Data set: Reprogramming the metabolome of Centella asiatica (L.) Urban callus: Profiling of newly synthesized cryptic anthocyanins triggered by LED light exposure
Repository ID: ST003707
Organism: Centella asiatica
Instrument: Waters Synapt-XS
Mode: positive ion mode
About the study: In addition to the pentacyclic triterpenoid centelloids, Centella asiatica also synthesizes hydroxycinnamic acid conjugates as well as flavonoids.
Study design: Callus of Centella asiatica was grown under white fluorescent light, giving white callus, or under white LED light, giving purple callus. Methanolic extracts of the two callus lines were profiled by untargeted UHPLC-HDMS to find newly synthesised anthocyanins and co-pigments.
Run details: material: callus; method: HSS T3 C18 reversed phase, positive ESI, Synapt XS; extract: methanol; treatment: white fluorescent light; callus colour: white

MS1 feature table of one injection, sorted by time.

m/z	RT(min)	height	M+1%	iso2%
200.004	6.60	6.0e2	-	-
440.151	6.60	4.0e2	-	-
224.148	6.60	3.2e2	-	-
354.313	6.60	3.0e2	-	-
330.560	6.61	2.9e2	57	-
252.105	6.62	6.1e2	-	-
411.140	6.62	4.1e2	23	-
263.160	6.63	7.8e2	-	-
163.051	6.63	3.2e2	-	-
538.171	6.63	3.0e2	-	-
224.146	6.65	3.1e2	-	-
221.099	6.65	2.8e2	-	-
287.075	6.66	3.8e2	-	-
537.154	6.66	8.6e2	23	-
199.046	6.67	2.5e2	-	-
369.145	6.67	2.3e2	-	-
409.143	6.68	3.6e2	-	-
187.144	6.69	2.6e2	-	-
333.118	6.69	2.4e2	-	-
783.222	6.70	8.1e2	-	-
230.121	6.70	3.6e2	-	-
317.211	6.70	4.6e2	-	-
351.131	6.71	2.5e2	-	-
305.085	6.71	3.2e2	-	-
392.249	6.71	2.5e2	-	-
280.134	6.71	4.3e2	-	-
247.185	6.71	2.9e2	-	-
784.242	6.71	2.7e2	-	-
422.239	6.73	5.4e2	-	-
422.232	6.74	6.2e2	-	-
171.162	6.74	3.3e2	-	-
280.116	6.74	2.4e2	-	-
553.167	6.75	4.7e2	37	-
783.209	6.76	5.7e2	66	14
191.005	6.76	2.9e2	-	-
473.142	6.76	6.6e2	33	-
449.139	6.76	2.4e2	-	-
200.004	6.77	5.5e2	-	-
308.112	6.77	2.8e2	-	-
199.047	6.77	2.5e2	-	-
354.308	6.78	2.8e2	-	-
377.120	6.78	2.5e2	-	-
287.113	6.78	2.4e2	-	-
355.132	6.78	7.7e2	-	-
301.097	6.79	3.4e2	-	-
372.158	6.79	2.5e2	-	-
224.148	6.80	3.0e2	-	-
484.214	6.80	2.9e2	-	-
429.166	6.81	3.9e2	-	-
301.093	6.82	2.7e2	-	-
510.191	6.82	2.4e2	-	-
554.337	6.82	2.5e2	-	-
224.143	6.83	3.2e2	-	-
187.137	6.83	2.5e2	-	-
247.184	6.83	3.6e2	-	-
537.151	6.84	5.9e2	-	-
493.171	6.84	6.8e2	-	-
223.115	6.84	3.8e2	-	-
334.117	6.85	8.1e2	31	-
554.160	6.85	2.5e2	-	-
438.149	6.87	2.9e2	-	-
394.146	6.87	2.9e2	42	-
425.234	6.87	6.8e2	21	-
425.171	6.87	3.9e2	-	-
433.161	6.88	6.5e2	-	-
205.103	6.88	5.1e2	-	-
183.105	6.88	3.1e2	-	-
223.113	6.88	7.9e2	-	-
354.230	6.88	7.4e2	-	-
218.119	6.88	3.4e2	-	-
163.088	6.89	3.8e2	-	-
314.170	6.89	3.8e2	-	-
539.282	6.89	3.4e2	-	-
539.291	6.89	3.0e2	-	-
171.162	6.89	2.5e2	-	-
554.172	6.90	2.4e2	-	-
247.185	6.90	2.4e2	-	-
366.313	6.91	5.8e2	28	-
275.123	6.91	3.3e2	-	-
517.164	6.91	2.7e2	-	-
319.102	6.91	2.6e2	-	-
652.212	6.91	2.6e2	-	-
443.205	6.91	2.5e2	-	-
481.161	6.91	2.4e2	-	-
389.183	6.91	6.3e2	-	-
411.140	6.91	3.0e2	-	-
394.140	6.92	4.9e2	-	-
395.134	6.92	2.7e2	-	-
481.172	6.92	2.5e2	-	-
376.202	6.93	2.4e2	-	-
554.160	6.93	3.2e2	-	-
340.186	6.94	5.7e2	18	-
474.322	6.94	2.4e2	-	-
263.157	6.94	3.9e2	-	-
565.197	6.94	4.7e2	-	-
652.221	6.94	2.4e2	39	-
399.232	6.94	2.3e2	-	-
459.162	6.95	3.5e2	-	-
517.174	6.95	3.7e2	38	-
422.141	6.95	2.4e2	-	-
302.171	6.96	3.1e2	-	-
364.300	6.96	2.6e2	-	-
451.117	6.97	2.5e2	-	-
412.115	6.97	2.4e2	36	-
344.250	6.98	3.2e2	-	-
535.215	6.98	3.1e2	-	-
412.129	6.98	2.4e2	-	-
224.143	6.99	3.2e2	-	-
247.186	6.99	2.6e2	-	-
339.125	6.99	2.4e2	-	-
354.308	6.99	2.7e2	-	-
163.051	7.01	8.9e2	-	-
425.232	7.01	6.4e2	32	-
536.224	7.03	3.2e2	-	-
224.143	7.04	3.1e2	-	-
1069.278	7.05	6.0e2	67	-
187.143	7.05	2.4e2	-	-
445.194	7.05	5.1e2	-	-
536.598	7.05	2.8e2	-	-
243.152	7.05	2.6e2	-	-
227.156	7.05	2.4e2	-	-
191.005	7.06	2.6e2	-	-
1069.308	7.06	5.8e2	53	27
554.167	7.06	4.7e2	-	-
293.139	7.06	8.2e2	16	-
535.488	7.06	5.2e2	-	-
535.410	7.07	8.6e2	-	-
288.080	7.07	4.2e2	-	-
535.462	7.07	4.2e2	-	-
158.973	7.07	2.8e2	-	-
1069.292	7.08	7.3e2	-	-
1087.298	7.08	2.4e2	-	-
535.483	7.08	7.2e2	-	-
481.167	7.11	6.3e2	-	-
535.187	7.11	3.8e2	-	-
476.214	7.11	5.0e2	-	-
349.159	7.11	2.9e2	-	-
506.230	7.11	2.4e2	37	-
354.173	7.12	3.4e2	-	-
519.147	7.12	2.4e2	-	-
191.008	7.12	2.4e2	-	-
227.156	7.13	4.9e2	-	-
181.147	7.13	4.4e2	-	-
357.159	7.13	2.7e2	-	-
425.233	7.14	6.6e2	-	-
477.245	7.14	5.0e2	-	-
535.226	7.14	4.7e2	-	-
467.192	7.14	7.5e2	27	-
194.133	7.15	2.6e2	-	-
247.186	7.15	2.6e2	-	-
310.236	7.15	2.4e2	-	-
393.182	7.17	6.7e2	-	-
354.312	7.17	3.0e2	-	-
534.163	7.18	3.8e2	-	-
287.074	7.18	3.2e2	-	-
177.069	7.18	3.3e2	-	-
280.115	7.18	2.6e2	-	-
354.310	7.20	2.6e2	-	-
364.213	7.20	2.5e2	-	-
447.202	7.21	5.6e2	-	-
183.126	7.21	3.3e2	-	-
193.103	7.21	3.0e2	-	-
476.212	7.22	3.0e2	-	-
191.010	7.22	2.7e2	-	-
193.099	7.22	2.3e2	-	-
171.163	7.23	2.6e2	-	-
447.194	7.23	6.1e2	27	-
238.126	7.23	4.8e2	-	-
553.163	7.24	6.0e2	-	-
724.236	7.24	3.8e2	-	-
525.200	7.24	4.5e2	35	-
520.242	7.24	2.5e2	-	-
485.205	7.24	3.0e2	-	-
354.317	7.24	2.5e2	-	-
724.202	7.25	5.5e2	-	-
415.150	7.25	5.6e2	18	-
348.181	7.25	3.1e2	-	-
403.147	7.25	2.9e2	-	-
489.248	7.26	6.0e2	-	-
470.332	7.26	5.3e2	-	-
724.224	7.26	3.5e2	-	-
404.209	7.26	3.0e2	37	-
724.209	7.26	5.4e2	-	-
227.156	7.26	4.9e2	-	-
489.236	7.26	4.4e2	-	-
410.198	7.26	2.7e2	44	-
247.185	7.26	2.5e2	-	-
181.148	7.27	5.6e2	-	-
324.222	7.27	4.6e2	46	-
177.068	7.27	2.8e2	-	-
441.137	7.27	5.5e2	-	-
403.151	7.27	3.2e2	27	-
280.116	7.27	2.8e2	-	-
460.184	7.27	2.4e2	-	-
460.177	7.27	2.6e2	-	-
395.177	7.28	7.6e2	-	-
279.191	7.28	6.8e2	-	-
195.082	7.28	2.8e2	-	-
429.137	7.28	7.9e2	24	-
398.206	7.28	3.9e2	-	-
441.161	7.28	3.6e2	-	-
398.221	7.28	3.4e2	-	-
643.270	7.28	2.4e2	44	-
389.074	7.29	6.4e2	-	-
411.125	7.29	6.3e2	-	-
403.144	7.29	2.8e2	-	-
585.180	7.29	2.6e2	-	-
585.192	7.29	3.4e2	44	-
476.205	7.30	3.1e2	-	-
389.078	7.31	8.7e2	27	-
551.138	7.31	6.1e2	-	-
319.106	7.32	4.4e2	-	-
222.093	7.32	2.4e2	-	-
247.186	7.32	2.6e2	-	-
187.139	7.32	3.0e2	-	-
486.196	7.33	2.6e2	-	-
385.119	7.33	4.3e2	-	-
483.184	7.33	2.7e2	-	-
378.228	7.34	2.9e2	27	-
579.189	7.34	3.2e2	-	-
578.199	7.34	3.1e2	-	-
398.216	7.34	3.9e2	-	-
409.134	7.34	3.7e2	-	-
227.154	7.35	3.9e2	-	-
457.201	7.35	2.4e2	-	-
181.147	7.35	7.0e2	-	-
391.166	7.35	2.6e2	-	-
404.188	7.35	3.6e2	-	-
406.146	7.36	7.7e2	30	-
305.146	7.36	5.1e2	-	-
222.088	7.36	2.6e2	-	-
249.080	7.36	5.7e2	-	-
409.144	7.37	4.0e2	-	-
290.110	7.37	3.7e2	-	-
312.180	7.37	3.7e2	-	-
579.177	7.37	2.8e2	-	-
187.141	7.37	2.4e2	-	-
361.114	7.37	3.4e2	-	-
337.119	7.37	2.6e2	-	-
354.311	7.37	2.6e2	-	-
837.193	7.37	2.6e2	-	-
740.285	7.37	7.7e2	46	-
471.194	7.37	2.6e2	-	-
471.185	7.38	2.6e2	-	-
247.183	7.38	3.1e2	-	-
158.974	7.39	2.6e2	-	-
224.148	7.39	2.6e2	-	-
310.153	7.39	2.4e2	-	-
682.255	7.40	4.5e2	-	-
459.222	7.40	3.2e2	-	-
247.188	7.40	3.1e2	-	-
405.205	7.40	3.1e2	-	-
550.166	7.40	4.3e2	-	-
579.187	7.40	2.6e2	-	-
369.150	7.41	6.9e2	-	-
463.197	7.41	3.6e2	-	-
446.200	7.41	7.0e2	35	-
224.090	7.41	2.6e2	-	-
411.162	7.42	2.8e2	-	-
451.156	7.42	5.5e2	35	-
163.088	7.42	3.7e2	-	-
247.186	7.43	3.1e2	-	-
627.206	7.43	2.4e2	-	-
837.219	7.44	3.2e2	-	-
550.240	7.44	3.3e2	-	-
537.155	7.44	3.0e2	33	-
231.187	7.44	3.8e2	-	-
527.215	7.45	3.4e2	-	-
454.262	7.45	2.8e2	-	-
586.188	7.45	2.6e2	-	-
158.973	7.45	2.4e2	-	-
681.274	7.45	3.4e2	-	-
489.211	7.45	3.2e2	-	-
579.172	7.45	2.9e2	-	-
330.229	7.46	3.4e2	-	-
250.128	7.46	2.8e2	-	-
247.184	7.47	3.8e2	-	-
586.182	7.47	3.3e2	34	-
265.593	7.47	3.3e2	-	-
318.204	7.47	2.9e2	-	-
360.239	7.48	2.8e2	-	-
158.071	7.48	4.7e2	-	-
296.136	7.48	2.6e2	-	-
357.729	7.48	2.4e2	-	-
837.208	7.48	2.4e2	-	-
537.156	7.48	2.8e2	-	-
354.313	7.49	3.1e2	-	-
714.435	7.49	2.6e2	58	-
179.078	7.49	2.6e2	-	-
408.220	7.50	4.5e2	27	-
837.227	7.50	2.7e2	60	23
204.082	7.50	7.3e2	-	-
195.082	7.50	5.9e2	-	-
407.104	7.50	5.4e2	24	-
287.077	7.50	5.2e2	-	-
433.154	7.50	3.0e2	-	-
149.071	7.50	2.6e2	-	-
494.184	7.50	2.5e2	-	-
227.156	7.50	8.0e2	-	-
209.145	7.50	6.0e2	-	-
432.160	7.50	3.5e2	-	-
430.204	7.50	3.3e2	-	-
572.189	7.50	2.5e2	52	-
265.596	7.51	3.3e2	-	-
519.222	7.52	4.8e2	-	-
409.143	7.52	3.9e2	22	-
199.198	7.53	3.3e2	-	-
537.162	7.53	2.7e2	-	-
728.244	7.53	2.6e2	-	-
357.160	7.53	3.0e2	-	-
329.180	7.53	2.8e2	-	-
188.143	7.53	8.5e2	17	-
170.130	7.53	7.3e2	-	-
404.187	7.54	4.0e2	-	-
409.135	7.54	3.6e2	-	-
334.206	7.54	2.7e2	-	-
210.126	7.54	2.7e2	-	-
421.143	7.54	8.2e2	-	-
403.191	7.55	6.8e2	-	-
551.175	7.55	4.7e2	-	-
280.117	7.55	2.8e2	-	-
673.290	7.56	5.1e2	40	-
551.183	7.56	4.4e2	-	-
388.282	7.56	4.1e2	24	-
422.145	7.56	2.6e2	-	-
673.283	7.56	6.1e2	33	-
417.191	7.56	3.0e2	36	-
227.102	7.57	3.7e2	-	-
822.255	7.57	3.5e2	-	-
247.184	7.57	3.4e2	-	-
388.286	7.57	2.9e2	-	-
820.249	7.58	3.0e2	-	-
420.236	7.58	2.8e2	-	-
471.194	7.58	3.8e2	-	-
822.270	7.58	3.5e2	-	-
210.151	7.58	3.8e2	-	-
308.117	7.59	2.8e2	-	-
153.140	7.59	3.1e2	-	-
639.346	7.60	2.9e2	36	-
436.159	7.60	4.3e2	32	-
475.193	7.60	3.8e2	-	-
171.162	7.60	3.1e2	-	-
638.173	7.61	5.0e2	29	-
334.202	7.61	4.9e2	32	-
227.156	7.61	6.3e2	-	-
209.145	7.62	3.4e2	-	-
326.236	7.62	3.2e2	-	-
481.203	7.62	4.0e2	34	-
280.117	7.62	2.7e2	-	-
354.311	7.63	2.9e2	-	-
580.183	7.63	7.5e2	-	-
640.262	7.63	4.8e2	37	-
575.221	7.63	3.5e2	32	-
310.150	7.63	3.4e2	-	-
738.242	7.63	2.8e2	-	-
738.220	7.63	3.3e2	43	-
438.305	7.63	3.2e2	-	-
645.236	7.63	3.1e2	-	-
282.121	7.63	2.7e2	-	-
640.282	7.64	5.5e2	42	-
289.071	7.64	3.8e2	-	-
494.183	7.64	3.8e2	-	-
679.236	7.64	3.6e2	44	-
679.251	7.64	3.3e2	-	-
575.215	7.64	3.3e2	-	-
247.186	7.64	3.1e2	-	-
231.186	7.64	3.0e2	-	-
289.179	7.64	4.1e2	-	-
661.226	7.64	2.3e2	-	-
465.291	7.65	3.2e2	-	-
252.189	7.65	3.2e2	-	-
251.089	7.66	7.7e2	-	-
512.186	7.66	2.6e2	-	-
347.174	7.66	3.9e2	32	-
465.282	7.66	3.2e2	23	-
415.179	7.66	2.4e2	-	-
908.293	7.67	4.2e2	-	-
301.097	7.67	2.4e2	-	-
908.270	7.67	4.9e2	-	-
471.196	7.68	6.2e2	-	-
302.193	7.68	3.9e2	-	-
301.160	7.68	2.7e2	-	-
301.091	7.68	2.4e2	-	-
331.143	7.68	5.1e2	-	-
349.154	7.68	8.5e2	30	-
223.113	7.68	4.8e2	-	-
581.192	7.68	4.8e2	-	-
453.175	7.68	4.3e2	27	21
552.168	7.68	3.0e2	-	-
652.233	7.68	2.9e2	-	-
511.183	7.69	7.6e2	-	-
435.162	7.69	5.4e2	25	-
265.127	7.69	4.1e2	-	-
652.214	7.69	3.9e2	-	-
453.168	7.69	3.3e2	36	-
646.278	7.69	2.7e2	-	-
205.101	7.69	3.6e2	-	-
438.305	7.69	3.1e2	-	-
646.263	7.71	4.0e2	-	-
713.210	7.72	6.4e2	-	-
